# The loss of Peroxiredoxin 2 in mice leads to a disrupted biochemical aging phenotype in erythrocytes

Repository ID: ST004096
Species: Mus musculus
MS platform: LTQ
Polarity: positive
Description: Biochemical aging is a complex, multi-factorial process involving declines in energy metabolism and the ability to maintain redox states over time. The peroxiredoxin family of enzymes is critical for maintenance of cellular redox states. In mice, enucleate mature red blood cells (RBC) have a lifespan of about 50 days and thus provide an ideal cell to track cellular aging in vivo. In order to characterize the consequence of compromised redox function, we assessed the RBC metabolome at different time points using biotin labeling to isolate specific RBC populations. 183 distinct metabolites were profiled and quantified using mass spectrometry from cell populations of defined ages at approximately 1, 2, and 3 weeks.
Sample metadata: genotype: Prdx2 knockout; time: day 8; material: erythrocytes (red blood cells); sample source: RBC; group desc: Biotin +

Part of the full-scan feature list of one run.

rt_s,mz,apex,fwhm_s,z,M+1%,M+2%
301,665.2,8.8e3,2,-,-,-
301,641.1,8.7e3,3,-,-,-
301,573.2,7.7e3,3,-,-,-
301,611.4,7.0e3,4,-,-,-
301,671.0,7.0e3,3,-,-,-
301,512.2,2.6e4,3,-,-,-
301,592.5,1.1e4,3,-,-,-
301,549.3,1.0e4,4,-,-,-
301,804.8,8.5e3,3,-,-,-
301,466.5,7.6e3,3,-,-,-
301,432.1,4.0e4,2,-,-,-
301,342.2,2.7e4,6,-,-,-
301,154.3,1.4e4,5,-,-,-
301,530.1,1.0e4,3,-,-,-
301,514.3,9.3e3,2,-,-,-
301,511.5,8.4e3,3,-,-,-
302,247.2,4.0e4,3,-,-,-
302,835.4,1.8e4,3,-,-,-
302,550.2,8.9e3,4,-,-,-
302,673.9,7.7e3,4,-,-,-
302,185.1,7.0e4,20,-,-,-
302,527.3,1.5e4,3,-,-,-
302,523.9,9.1e3,4,-,-,-
303,243.2,5.6e4,3,-,-,-
303,372.3,5.5e4,2,-,-,-
303,326.4,5.1e4,1,-,-,-
303,690.3,3.4e4,3,1,49,-
303,570.6,1.8e4,2,-,-,-
303,569.6,1.3e4,3,-,-,-
303,716.0,1.2e4,3,-,-,-
303,530.5,1.2e4,3,-,-,-
303,541.4,1.1e4,4,-,-,-
303,829.7,9.6e3,4,-,-,-
303,828.6,9.4e3,4,-,-,-
303,644.3,4.8e4,3,-,-,-
303,649.4,3.1e4,2,-,-,-
303,373.3,2.6e4,4,-,-,-
303,834.5,1.9e4,7,-,-,-
303,642.5,1.5e4,3,-,-,-
303,646.3,1.1e4,7,-,-,-
303,429.2,1.0e4,8,-,-,-
303,592.4,1.0e4,2,-,-,-
303,142.2,8.7e3,10,-,-,-
303,483.4,7.7e3,3,-,-,-
303,566.0,7.0e3,3,-,-,-
303,738.5,7.0e3,2,-,-,-
303,561.4,5.0e4,3,1,25,-
303,605.4,4.7e4,2,1,52,-
303,600.2,4.3e4,2,-,-,-
303,556.2,4.0e4,3,1,45,-
303,281.2,3.4e4,2,-,-,-
303,601.3,2.8e4,2,1,29,-
303,688.3,2.3e4,2,-,-,-
303,693.6,2.2e4,1,-,-,-
303,536.4,1.3e4,3,-,-,-
303,692.4,1.3e4,5,-,-,-
303,594.4,1.2e4,5,-,-,-
303,805.1,1.0e4,3,-,-,-
303,494.9,8.8e3,5,-,-,-
303,508.2,8.2e3,7,-,-,-
303,583.2,7.3e3,5,-,-,-
304,214.2,4.9e4,2,-,-,-
304,398.2,4.5e4,2,-,-,-
304,263.2,3.3e4,2,-,-,-
304,686.4,2.8e4,2,-,-,-
304,687.3,2.3e4,2,-,-,-
304,238.2,2.0e4,6,-,-,-
304,662.8,2.0e4,2,-,-,-
304,510.6,1.2e4,2,-,-,-
304,710.5,8.1e3,5,-,-,-
304,284.3,5.0e4,2,-,-,-
304,357.2,3.0e4,6,-,-,-
304,378.2,2.5e4,4,-,-,-
304,546.2,1.8e4,4,-,-,-
304,590.1,1.1e4,3,-,-,-
304,737.3,1.0e4,4,-,-,-
304,673.4,9.1e3,2,-,-,-
305,237.2,6.0e4,3,-,-,-
305,255.2,4.2e4,5,-,-,-
305,720.0,2.3e4,3,-,-,-
305,685.5,1.6e4,4,-,-,-
305,755.7,1.5e4,4,-,-,-
305,657.4,1.4e4,2,-,-,-
305,480.1,9.8e3,5,-,-,-
305,666.5,9.2e3,6,-,-,-
305,496.4,8.4e3,2,-,-,-
305,730.3,8.1e3,6,-,-,-
305,806.1,7.4e3,5,-,-,-
305,424.4,6.6e4,2,-,-,-
305,402.4,5.8e4,4,-,-,-
305,448.3,3.8e4,2,-,-,-
305,716.4,1.5e4,3,-,-,-
305,122.3,1.3e4,4,-,-,-
305,514.1,1.3e4,6,-,-,-
305,607.3,1.2e4,12,-,-,-
305,471.2,1.1e4,11,-,-,-
305,481.1,1.1e4,5,-,-,-
305,706.0,8.5e3,3,-,-,-
305,854.3,4.5e4,3,-,-,-
305,453.3,4.5e4,4,-,-,-
305,517.2,2.8e4,2,-,-,-
305,528.2,2.7e4,6,-,-,-
305,858.8,2.6e4,2,-,-,-
305,294.1,2.6e4,4,-,-,-
305,836.1,2.5e4,5,-,-,-
305,772.2,2.2e4,2,-,-,-
305,488.2,1.3e4,7,-,-,-
305,628.3,1.2e4,4,-,-,-
305,738.0,9.5e3,3,-,-,-
305,824.3,6.8e3,4,-,-,-
306,362.2,2.5e4,4,-,-,-
306,529.3,2.5e4,4,-,-,-
306,754.6,2.0e4,4,-,-,-
306,587.2,1.8e4,5,1,49,-
306,764.1,1.8e4,4,-,-,-
306,380.2,1.8e4,7,-,-,-
306,523.3,1.6e4,4,-,-,-
306,784.8,1.6e4,4,-,-,-
306,502.2,1.5e4,9,-,-,-
306,761.5,1.5e4,4,-,-,-
306,490.3,1.3e4,9,-,-,-
306,825.5,1.2e4,3,-,-,-
306,786.7,1.1e4,2,1,79,-
306,813.4,4.3e4,2,1,55,-
306,558.3,4.1e4,3,1,28,-
306,563.4,3.7e4,2,1,29,-
306,826.5,1.9e4,5,-,-,-
306,620.4,1.9e4,2,-,-,-
306,548.3,1.6e4,9,-,-,-
306,903.9,1.2e4,3,-,-,-
306,573.0,8.3e3,4,-,-,-
306,623.1,7.4e3,4,-,-,-
307,450.1,3.5e4,6,-,-,-
307,619.4,2.8e4,3,-,-,-
307,829.8,2.2e4,4,-,-,-
307,370.3,2.2e4,7,-,-,-
307,570.3,2.0e4,3,-,-,-
307,575.4,2.0e4,4,-,-,-
307,464.0,1.4e4,4,-,-,-
307,804.7,1.4e4,4,-,-,-
307,399.2,7.1e4,3,-,-,-
307,458.1,7.0e4,1,-,-,-
307,460.1,6.1e4,3,-,-,-
307,459.1,4.5e4,2,-,-,-
307,310.1,4.5e4,2,-,-,-
307,461.2,3.2e4,4,1,46,-
307,553.0,3.2e4,2,-,-,-
307,309.2,2.4e4,11,-,-,-
307,798.4,2.0e4,4,-,-,-
307,823.7,1.9e4,4,-,-,-
307,782.5,1.8e4,2,-,-,-
307,552.2,1.7e4,5,-,-,-
307,838.4,1.5e4,4,-,-,-
307,580.5,1.5e4,7,-,-,-
307,443.4,1.5e4,7,-,-,-
307,654.4,1.0e4,3,-,-,-
307,273.2,4.3e4,3,-,-,-
307,358.3,4.1e4,2,-,-,-
307,408.8,3.3e4,4,-,-,-
307,383.3,3.3e4,10,-,-,-
307,312.2,3.1e4,4,-,-,-
307,425.4,3.0e4,8,-,-,-
307,816.4,1.6e4,7,-,-,-
307,571.2,1.2e4,5,-,-,-
307,593.4,1.2e4,3,-,-,-
307,627.8,1.1e4,8,-,-,-
307,726.2,1.0e4,6,-,-,-
307,617.4,9.5e3,5,-,-,-
307,727.2,8.9e3,4,-,-,-
308,859.1,5.3e4,4,1,37,-
308,835.0,5.0e4,7,-,-,-
308,477.9,5.0e4,8,-,-,-
308,414.3,3.7e4,3,-,-,-
308,810.5,3.0e4,8,-,-,-
308,658.3,2.7e4,4,-,-,-
308,353.3,2.6e4,3,-,-,-
308,663.5,2.3e4,4,-,-,-
308,659.3,2.1e4,3,-,-,-
308,614.3,2.1e4,4,-,-,-
308,829.3,1.9e4,6,-,-,-
308,707.4,1.8e4,2,1,68,-
308,853.2,1.7e4,4,-,-,-
308,466.6,1.3e4,2,-,-,-
308,530.2,1.2e4,3,-,-,-
308,524.2,1.2e4,5,-,-,-
308,692.4,1.1e4,2,-,-,-
308,689.3,1.1e4,7,-,-,-
308,128.3,1.1e4,4,-,-,-
308,800.5,8.3e3,4,-,-,-
308,660.4,5.5e4,2,-,-,-
308,678.9,5.0e4,3,1,39,-
308,661.0,4.6e4,2,1,64,-
308,272.2,4.4e4,5,-,-,-
308,835.4,4.1e4,3,-,-,-
308,340.4,3.9e4,2,-,-,-
308,333.2,3.0e4,4,-,-,-
308,533.2,2.9e4,2,-,-,-
308,776.3,2.8e4,4,-,-,-
308,451.2,2.4e4,5,-,-,-
308,704.2,2.4e4,4,-,-,-
308,772.5,2.4e4,3,-,-,-
308,505.5,2.2e4,5,-,-,-
308,578.2,2.0e4,4,-,-,-
308,520.3,1.8e4,5,-,-,-
308,710.8,1.6e4,3,-,-,-
308,506.4,1.4e4,2,-,-,-
308,642.1,1.3e4,3,-,-,-
308,457.3,1.3e4,4,-,-,-
308,516.2,1.3e4,6,-,-,-
308,630.2,1.2e4,2,-,-,-
308,531.7,1.2e4,4,-,-,-
308,521.2,1.1e4,3,-,-,-
308,665.5,1.1e4,4,-,-,-
308,738.7,9.9e3,2,-,-,-
309,258.1,5.1e4,4,-,-,-
309,221.2,3.2e4,2,-,-,-
309,345.1,2.8e4,4,-,-,-
309,611.0,2.3e4,2,-,-,-
309,718.4,2.2e4,3,-,-,-
309,785.5,2.0e4,4,-,-,-
309,535.3,1.6e4,8,-,-,-
309,652.7,1.5e4,4,-,-,-
309,495.1,1.5e4,4,-,-,-
309,499.3,1.3e4,4,-,-,-
309,745.5,1.2e4,3,-,-,-
309,244.1,6.9e4,4,-,-,-
309,409.3,6.7e4,2,-,-,-
309,306.1,4.1e4,2,-,-,-
309,748.5,2.4e4,2,-,-,-
309,483.2,2.0e4,3,-,-,-
309,714.8,1.8e4,4,-,-,-
309,752.7,1.6e4,2,-,-,-
309,728.3,1.4e4,7,-,-,-
309,522.4,1.3e4,9,-,-,-
309,618.2,1.2e4,4,-,-,-
309,564.0,1.2e4,3,-,-,-
309,582.6,1.2e4,5,-,-,-
309,822.7,9.3e3,4,-,-,-
309,387.3,6.8e4,2,-,-,-
309,435.8,6.1e4,6,-,-,-
309,320.3,5.2e4,2,-,-,-
309,404.8,5.0e4,3,-,-,-
309,676.9,4.4e4,2,-,-,-
309,103.2,3.5e4,115,-,-,-
309,289.1,3.3e4,4,-,-,-
309,364.2,3.0e4,3,-,-,-
309,537.2,2.4e4,4,-,-,-
309,805.6,2.3e4,6,-,-,-
309,541.2,2.2e4,4,-,-,-
309,538.5,2.1e4,2,1,48,-
309,479.9,2.1e4,2,-,-,-
309,587.5,2.0e4,1,-,-,-
309,759.7,1.9e4,3,-,-,-
309,485.2,1.6e4,9,-,-,-
309,487.3,1.4e4,4,-,-,-
309,482.2,1.3e4,3,-,-,-
309,602.2,1.3e4,4,-,-,-
309,572.5,1.2e4,2,-,-,-
309,597.6,1.0e4,2,-,-,-
309,515.3,8.3e3,4,-,-,-
310,243.2,5.4e4,2,-,-,-
310,275.2,4.5e4,2,-,-,-
310,701.1,4.5e4,3,-,-,-
310,695.7,4.0e4,2,-,-,-
310,672.7,3.9e4,3,-,-,-
310,392.1,3.8e4,5,-,-,-
310,609.8,3.7e4,2,-,-,-
310,621.4,3.0e4,2,-,-,-
310,616.5,2.8e4,3,-,-,-
310,290.1,2.8e4,5,-,-,-
310,830.9,2.2e4,1,-,-,-
310,544.8,2.2e4,2,-,-,-
310,671.7,2.1e4,2,-,-,-
310,525.4,1.6e4,2,-,-,-
310,827.4,1.1e4,5,-,-,-
310,804.3,9.8e3,2,-,-,-
310,625.1,9.2e3,3,-,-,-
310,468.3,5.2e4,2,1,45,-
310,259.3,5.0e4,3,-,-,-
310,276.1,4.6e4,4,-,-,-
310,635.6,3.3e4,4,-,-,-
310,586.4,3.1e4,4,-,-,-
310,676.2,3.0e4,5,-,-,-
310,541.6,2.5e4,3,-,-,-
310,406.3,2.1e4,8,-,-,-
310,509.3,1.7e4,5,-,-,-
310,703.3,1.5e4,11,-,-,-
310,452.1,1.5e4,5,-,-,-
310,742.4,1.3e4,3,-,-,-
310,595.4,7.7e3,8,-,-,-
311,350.3,6.0e4,3,-,-,-
311,351.3,5.6e4,3,-,-,-
311,207.1,4.0e4,2,-,-,-
311,576.0,1.6e4,2,-,-,-
311,651.3,1.6e4,7,-,-,-
311,781.3,1.5e4,2,-,-,-
311,175.0,7.0e4,2,-,-,-
311,477.4,6.2e4,2,-,-,-
311,472.4,5.1e4,3,-,-,-
311,335.3,3.4e4,6,-,-,-
311,573.2,1.2e4,3,-,-,-
311,504.3,9.6e3,2,-,-,-
311,390.4,7.1e4,1,-,-,-
311,466.0,4.8e4,3,1,41,-
311,465.3,2.8e4,7,-,-,-
311,797.5,1.8e4,2,-,-,-
311,744.6,1.8e4,6,-,-,-
311,807.1,1.7e4,4,-,-,-
312,645.1,5.6e4,2,-,-,-
312,987.2,4.1e4,2,1,71,-
312,755.5,2.6e4,2,-,-,-
312,405.4,2.3e4,3,-,-,-
312,605.6,2.2e4,5,-,-,-
312,492.3,1.8e4,2,-,-,-
312,612.5,1.6e4,4,-,-,-
312,557.5,1.6e4,4,-,-,-
312,774.3,1.6e4,5,-,-,-
312,697.3,1.4e4,2,-,-,-
312,598.5,7.3e3,2,-,-,-
312,777.2,6.2e4,2,-,-,-
312,779.0,5.4e4,5,1,40,-
312,739.5,4.8e4,3,-,-,-
312,677.5,4.8e4,1,-,-,-
312,839.0,4.7e4,5,-,-,-
312,315.0,4.1e4,4,-,-,-
312,406.7,3.8e4,4,-,-,-
312,274.1,3.6e4,2,-,-,-
312,374.2,3.3e4,12,-,-,-
312,638.1,2.6e4,6,-,-,-
312,460.2,2.5e4,2,-,-,-
312,758.3,2.2e4,5,-,-,-
312,546.6,1.8e4,3,-,-,-
312,664.3,1.6e4,9,-,-,-
313,381.4,6.3e4,2,-,-,-
313,489.4,4.3e4,3,-,-,-
313,813.5,3.6e4,3,-,-,-
313,856.4,3.3e4,3,-,-,-
313,769.5,2.6e4,2,1,65,-
313,436.3,2.2e4,2,-,-,-
313,801.4,1.6e4,2,-,-,-
313,690.0,1.5e4,3,-,-,-
313,620.5,1.3e4,7,-,-,-
313,605.2,1.2e4,3,-,-,-
313,369.3,3.8e4,9,-,-,-
313,834.2,3.7e4,5,-,-,-
313,679.5,3.4e4,3,1,33,-
313,741.2,2.8e4,4,-,-,-
313,304.2,2.3e4,4,-,-,-
313,342.4,2.1e4,4,-,-,-
313,658.2,1.7e4,4,-,-,-
313,800.2,1.6e4,4,-,-,-
313,513.5,1.3e4,3,-,-,-
313,624.6,1.2e4,3,-,-,-
313,881.9,9.1e3,4,-,-,-
313,790.3,6.1e4,2,1,45,-
313,235.2,5.1e4,3,-,-,-
313,281.2,4.0e4,3,-,-,-
313,674.5,2.6e4,2,-,-,-
313,904.0,1.9e4,4,-,-,-
313,238.3,1.6e4,2,-,-,-
313,540.1,1.4e4,4,-,-,-
313,535.4,1.2e4,2,-,-,-
314,366.3,7.1e4,4,-,-,-
314,410.1,6.3e4,8,-,-,-
314,278.2,5.9e4,4,-,-,-
314,551.1,3.4e4,2,-,-,-
314,552.1,2.5e4,2,1,55,-
314,252.2,2.0e4,2,-,-,-
314,641.4,1.9e4,3,-,-,-
314,841.5,1.5e4,2,-,-,-
314,539.0,1.3e4,4,-,-,-
314,409.5,3.6e4,5,-,-,-
314,211.2,3.5e4,5,-,-,-
314,788.3,3.4e4,4,-,-,-
314,232.1,2.1e4,12,-,-,-
314,296.4,1.8e4,2,-,-,-
314,683.3,1.6e4,3,-,-,-
314,497.2,1.5e4,2,-,-,-
314,488.2,1.4e4,4,-,-,-
314,816.2,1.3e4,4,-,-,-
314,727.4,1.3e4,3,-,-,-
314,652.4,9.7e3,3,-,-,-
314,408.2,6.1e4,3,-,-,-
314,610.2,5.8e4,9,-,-,-
314,363.2,5.1e4,3,-,-,-
314,293.1,4.6e4,3,-,-,-
314,714.8,4.5e4,4,-,-,-
314,265.3,4.2e4,2,-,-,-
314,784.0,3.6e4,3,-,-,-
314,720.6,2.1e4,5,-,-,-
314,603.5,2.0e4,2,-,-,-
314,163.2,1.9e4,11,-,-,-
314,672.6,1.7e4,3,-,-,-
314,602.4,1.7e4,3,-,-,-
314,153.2,1.6e4,15,-,-,-
314,222.3,1.3e4,3,-,-,-
314,702.6,1.3e4,4,-,-,-
314,902.7,1.1e4,3,-,-,-
314,506.3,8.5e3,2,-,-,-
315,365.3,5.9e4,2,-,-,-
